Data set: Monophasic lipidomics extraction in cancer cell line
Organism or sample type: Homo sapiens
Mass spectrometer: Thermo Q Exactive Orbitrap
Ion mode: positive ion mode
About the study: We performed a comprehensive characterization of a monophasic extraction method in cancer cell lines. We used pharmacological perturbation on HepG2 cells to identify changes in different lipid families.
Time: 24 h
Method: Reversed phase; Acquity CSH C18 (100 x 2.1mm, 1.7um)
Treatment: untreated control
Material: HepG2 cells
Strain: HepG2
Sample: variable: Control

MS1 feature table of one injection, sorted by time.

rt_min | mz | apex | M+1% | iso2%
0.69 | 261.1314 | 3.8e6 | - | -
0.69 | 287.2448 | 3.5e6 | - | -
0.69 | 431.9967 | 2.8e6 | - | -
0.69 | 393.2103 | 2.8e6 | - | -
0.69 | 305.1577 | 2.5e6 | - | -
0.69 | 349.1840 | 2.3e6 | - | -
0.69 | 437.2367 | 2.1e6 | - | -
0.69 | 266.1392 | 2.0e6 | - | -
0.69 | 273.9625 | 1.9e6 | - | -
0.69 | 242.1004 | 1.8e6 | - | -
0.69 | 329.9242 | 1.5e6 | - | -
0.69 | 489.9558 | 1.4e6 | - | -
0.69 | 481.2632 | 1.3e6 | - | -
0.69 | 526.7743 | 1.3e6 | - | -
0.69 | 525.2895 | 1.2e6 | - | -
0.69 | 331.9212 | 1.1e6 | - | -
0.69 | 433.9934 | 1.0e6 | - | -
0.69 | 249.9834 | 9.3e5 | - | -
0.69 | 491.9524 | 9.1e5 | - | -
0.69 | 569.3159 | 8.0e5 | - | -
0.69 | 654.7158 | 7.9e5 | - | -
0.69 | 248.9994 | 5.6e5 | - | -
0.69 | 388.2552 | 4.5e5 | - | -
0.69 | 298.0975 | 3.5e5 | - | -
0.71 | 352.8984 | 4.8e6 | - | -
0.71 | 260.0276 | 3.9e6 | - | -
0.71 | 420.8861 | 3.9e6 | - | -
0.71 | 410.8573 | 3.8e6 | - | -
0.71 | 342.8696 | 3.5e6 | - | -
0.71 | 265.1123 | 3.0e6 | - | -
0.71 | 409.1846 | 2.8e6 | - | -
0.71 | 284.9107 | 2.5e6 | - | -
0.71 | 488.8739 | 2.5e6 | - | -
0.71 | 412.8542 | 2.4e6 | - | -
0.71 | 344.8666 | 2.2e6 | - | -
0.71 | 338.0514 | 2.2e6 | - | -
0.71 | 453.2110 | 2.1e6 | - | -
0.71 | 358.8436 | 2.0e6 | - | -
0.71 | 287.9395 | 2.0e6 | - | -
0.71 | 556.8617 | 1.8e6 | - | -
